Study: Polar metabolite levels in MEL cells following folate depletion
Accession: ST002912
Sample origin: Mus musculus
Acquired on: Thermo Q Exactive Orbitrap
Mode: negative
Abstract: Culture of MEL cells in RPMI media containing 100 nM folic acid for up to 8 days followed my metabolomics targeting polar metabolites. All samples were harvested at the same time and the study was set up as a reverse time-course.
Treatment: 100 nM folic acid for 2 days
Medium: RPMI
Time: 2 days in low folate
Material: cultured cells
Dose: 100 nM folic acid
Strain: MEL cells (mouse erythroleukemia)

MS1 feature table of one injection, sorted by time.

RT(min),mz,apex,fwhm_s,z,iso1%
19.82,200.910,1.5e5,29,-,-
19.82,116.965,1.4e5,35,-,-
19.82,774.541,1.3e5,19,-,-
19.82,836.543,1.1e5,17,-,-
19.82,500.710,1.0e5,16,-,-
19.82,796.587,8.0e4,19,-,-
19.82,436.791,8.0e4,20,-,-
19.82,341.822,8.0e4,24,-,-
19.82,321.848,7.4e4,19,-,-
19.82,522.756,7.3e4,22,-,-
19.82,720.610,6.8e4,14,-,-
19.82,577.692,6.7e4,13,-,-
19.82,692.594,6.5e4,24,-,-
19.82,244.894,4.8e4,27,-,-
19.82,161.945,4.4e4,59,-,-
19.82,758.631,3.7e4,10,-,-
19.82,74.974,3.6e4,30,-,-
19.84,634.628,4.1e5,22,1,11
19.84,116.955,3.1e5,27,-,-
19.84,218.915,2.7e5,30,-,-
19.84,872.500,1.6e5,17,-,-
19.84,472.752,1.4e5,24,-,-
19.84,117.002,1.3e5,13,-,-
19.84,912.452,1.2e5,14,-,-
19.84,236.846,9.2e4,30,-,-
19.84,299.866,8.6e4,24,-,-
19.84,876.496,7.8e4,19,-,-
19.84,236.984,7.6e4,14,-,-
19.84,674.620,6.7e4,29,-,-
19.84,525.708,6.3e4,22,-,-
19.84,635.659,5.6e4,19,-,-
19.84,585.679,5.5e4,19,-,-
19.84,704.616,4.6e4,16,-,-
19.84,914.451,4.3e4,11,-,-
19.84,161.018,4.0e4,35,-,-
19.86,498.711,5.8e5,23,-,-
19.86,596.671,5.6e5,22,1,9
19.86,196.927,4.1e5,29,-,-
19.86,114.981,3.0e5,32,-,-
19.86,712.603,2.9e5,22,1,31
19.86,460.756,2.5e5,23,-,-
19.86,256.871,2.2e5,26,-,-
19.86,400.817,2.2e5,23,-,-
19.86,874.497,1.6e5,20,-,-
19.86,498.776,1.6e5,23,-,-
19.86,558.715,1.5e5,22,-,-
19.86,478.728,1.4e5,20,-,-
19.86,658.672,1.3e5,23,-,-
19.86,174.925,1.3e5,27,-,-
19.86,560.713,1.1e5,22,-,-
19.86,362.797,1.0e5,23,-,-
19.86,401.786,1.0e5,17,-,-
19.86,276.896,9.8e4,35,-,-
19.86,575.689,9.8e4,11,-,-
19.86,598.733,9.6e4,22,-,-
19.86,540.728,7.6e4,16,-,-
19.86,578.686,7.3e4,22,-,-
19.86,896.478,7.2e4,16,-,-
19.86,292.811,6.0e4,19,-,-
19.86,114.926,5.7e4,11,-,-
19.86,135.945,4.7e4,26,-,-
19.86,586.679,4.7e4,22,-,-
19.86,421.805,4.5e4,11,-,-
19.86,296.883,4.4e4,30,-,-
19.86,462.754,4.3e4,14,-,-
19.86,91.745,3.3e4,29,-,-
19.89,650.602,4.9e5,19,-,-
19.89,538.729,3.6e5,20,-,-
19.89,378.771,3.3e5,19,-,-
19.89,296.825,2.8e5,23,-,-
19.89,340.815,2.7e5,23,-,-
19.89,98.949,2.6e5,14,-,-
19.89,638.689,1.5e5,23,-,-
19.89,616.642,1.4e5,20,-,-
19.89,736.584,1.4e5,20,-,-
19.89,150.947,1.3e5,30,-,-
19.89,790.514,1.2e5,19,-,-
19.89,814.560,1.2e5,14,-,-
19.89,158.912,1.1e5,29,-,-
19.89,834.542,1.1e5,19,-,-
19.89,812.562,1.1e5,19,-,-
19.89,418.764,1.1e5,22,-,-
19.89,357.796,1.0e5,17,-,-
19.89,910.454,1.0e5,23,-,-
19.89,303.827,1.0e5,19,-,-
19.89,219.883,8.3e4,19,-,-
19.89,716.601,8.1e4,23,-,-
19.89,310.839,7.9e4,26,-,-
19.89,500.774,7.7e4,22,-,-
19.89,636.656,7.4e4,9,-,-
19.89,654.638,7.2e4,6,-,-
19.89,690.596,6.6e4,16,-,-
19.89,132.937,6.2e4,22,-,-
19.89,694.593,6.0e4,16,-,-
19.89,723.594,5.7e4,11,-,-
19.89,423.768,5.6e4,22,-,-
19.89,396.840,5.5e4,19,-,-
19.89,392.804,5.0e4,16,-,-
19.89,359.794,4.6e4,19,-,-
19.89,320.824,4.3e4,19,-,-
19.89,202.908,3.4e4,13,-,-
19.91,300.861,4.2e5,27,-,-
19.91,652.600,3.5e5,19,-,-
19.91,301.829,3.2e5,20,-,-
19.91,334.840,3.0e5,23,-,-
19.91,576.687,2.5e5,19,-,-
19.91,734.585,2.3e5,23,-,-
19.91,570.653,1.9e5,23,-,-
19.91,788.516,1.5e5,20,-,-
19.91,434.796,1.5e5,20,-,-
19.91,890.471,1.2e5,22,-,-
19.91,188.904,1.1e5,26,-,-
19.91,396.798,1.1e5,33,-,-
19.91,202.919,9.9e4,51,-,-
19.91,926.427,9.9e4,20,-,-
19.91,654.598,9.9e4,19,-,-
19.91,594.666,9.6e4,17,-,-
19.91,678.645,8.0e4,17,-,-
19.91,620.717,7.9e4,22,-,-
19.91,660.670,7.7e4,20,-,-
19.91,928.426,7.6e4,16,-,-
19.91,892.471,7.5e4,20,-,-
19.91,524.709,7.4e4,19,-,-
19.91,625.667,6.8e4,14,-,-
19.91,712.571,6.0e4,17,-,-
19.91,816.560,5.7e4,11,-,-
19.91,792.513,5.4e4,22,-,-
19.91,90.936,4.8e4,29,-,-
19.91,279.856,4.6e4,24,-,-
19.91,682.602,4.2e4,20,-,-
19.94,118.964,4.4e5,35,-,-
19.94,177.932,4.2e5,29,-,-
19.94,574.689,4.1e5,22,-,-
19.94,116.964,3.3e5,38,-,-
19.94,674.648,3.3e5,19,-,-
19.94,636.690,2.7e5,20,-,-
19.94,750.561,2.4e5,19,-,-
19.94,676.646,2.1e5,17,-,-
19.94,752.559,1.8e5,20,1,24
19.94,115.976,1.7e5,27,-,-
19.94,772.543,1.6e5,17,-,-
19.94,392.787,1.5e5,20,-,-
19.94,850.519,1.4e5,19,-,-
19.94,160.956,1.3e5,29,-,-
19.94,852.517,1.3e5,16,-,-
19.94,202.902,9.5e4,24,-,-
19.94,198.915,8.5e4,25,-,-
19.94,270.849,8.2e4,23,-,-
19.94,644.645,7.8e4,19,-,-
19.94,214.937,7.0e4,27,-,-
19.94,593.666,6.7e4,13,-,-
19.94,100.965,6.1e4,38,-,-
19.94,736.648,5.2e4,17,-,-
19.94,310.795,4.4e4,11,-,-
19.94,137.025,3.4e4,9,-,-
19.96,116.963,3.1e5,35,-,-
19.96,242.896,2.9e5,29,-,-
19.96,434.737,2.1e5,22,-,-
19.96,888.473,1.9e5,19,-,-
19.96,252.893,1.6e5,24,-,-
19.96,158.971,1.6e5,33,-,-
19.96,390.806,1.4e5,19,-,-
19.96,360.863,1.3e5,27,-,-
19.96,134.971,1.3e5,36,-,-
19.96,336.836,9.8e4,23,-,-
19.96,774.605,8.0e4,16,-,-
19.96,194.937,7.3e4,26,-,-
19.96,116.968,6.1e4,35,-,-
19.96,159.966,5.9e4,32,-,-
19.96,236.959,5.8e4,20,-,-
19.96,534.710,5.5e4,24,-,-
19.96,776.603,5.2e4,17,-,-
19.96,163.952,4.8e4,29,-,-
19.96,572.709,4.4e4,22,-,-
19.96,161.019,4.2e4,9,-,-
19.96,218.920,3.7e4,9,-,-
19.96,846.484,3.4e4,16,-,-
19.98,238.865,4.7e5,27,-,-
19.98,568.654,2.8e5,22,-,-
19.98,236.874,2.6e5,27,-,-
19.98,437.779,1.7e5,23,-,-
19.98,154.923,1.3e5,32,-,-
19.98,537.735,8.3e4,7,-,-
19.98,651.604,8.2e4,14,-,-
19.98,370.807,7.0e4,26,-,-
19.98,572.651,5.8e4,14,-,-
19.98,663.622,5.8e4,20,-,-
19.98,988.431,5.6e4,7,-,-
19.98,534.752,5.4e4,25,-,-
19.98,256.862,5.2e4,35,-,-
19.98,813.563,5.1e4,9,-,-
19.98,713.571,4.8e4,19,-,-
19.98,595.663,4.7e4,12,-,-
19.98,160.882,4.6e4,29,-,-
19.98,508.718,4.5e4,19,-,-
19.98,154.864,3.6e4,23,-,-
20.01,179.930,9.7e4,30,-,-
20.01,754.559,7.7e4,22,-,-
20.01,706.569,7.7e4,19,-,-
20.01,738.646,4.3e4,14,-,-
20.01,210.883,4.3e4,25,-,-
20.01,675.650,4.2e4,12,-,-
20.01,258.927,3.5e4,17,-,-
20.03,340.831,1.3e5,32,-,-
20.03,119.961,6.5e4,33,-,-
20.03,236.982,6.0e4,19,-,-
20.03,452.765,5.3e4,29,-,-
20.03,134.926,4.9e4,39,-,-
20.03,655.636,4.9e4,30,-,-
20.03,182.911,4.7e4,22,-,-
20.03,116.948,4.1e4,17,-,-
20.06,116.956,2.8e5,20,-,-
20.06,314.852,2.4e5,36,-,-
20.06,141.974,1.2e5,33,-,-
20.06,116.993,1.1e5,35,-,-
20.06,160.957,1.1e5,22,-,-
20.06,316.850,5.8e4,38,-,-
20.06,234.904,5.0e4,41,-,-
20.06,232.894,5.0e4,30,-,-
20.06,600.731,3.6e4,10,-,-
20.08,160.943,1.1e5,15,-,-
20.08,198.896,6.9e4,10,-,-
20.08,72.968,4.9e4,14,-,-
20.08,217.920,4.4e4,29,-,-
20.08,320.836,3.4e4,54,-,-
20.10,254.864,3.3e5,42,-,-
20.10,117.955,1.0e5,58,-,-
20.10,392.775,8.8e4,27,-,-
20.10,116.970,4.4e4,19,-,-
20.10,536.708,4.0e4,12,-,-
20.13,156.920,1.1e5,10,-,-
20.13,156.940,8.1e4,27,-,-
20.13,176.939,6.8e4,42,-,-
20.15,198.916,6.5e4,20,-,-
20.15,174.916,3.4e4,35,-,-
20.20,172.918,5.1e5,50,-,-
20.20,232.906,3.3e5,39,-,-
20.20,194.950,1.3e5,47,-,-
20.20,190.036,6.5e4,43,-,-
20.20,125.900,4.9e4,19,-,-
20.22,150.960,1.1e5,50,-,-
20.22,221.155,3.2e4,36,-,-
20.27,235.122,3.5e4,39,-,-
20.35,210.927,9.4e4,39,-,-
20.40,128.036,2.5e5,83,-,-
20.42,125.901,3.3e4,11,-,-
20.55,464.765,5.2e4,23,-,-
20.57,382.820,6.3e4,24,-,-
20.63,162.941,4.1e4,33,-,-
20.65,96.978,9.8e4,20,-,-
20.75,128.036,2.2e5,14,-,-
20.80,96.978,9.0e4,12,-,-
20.88,116.929,3.1e5,27,-,-
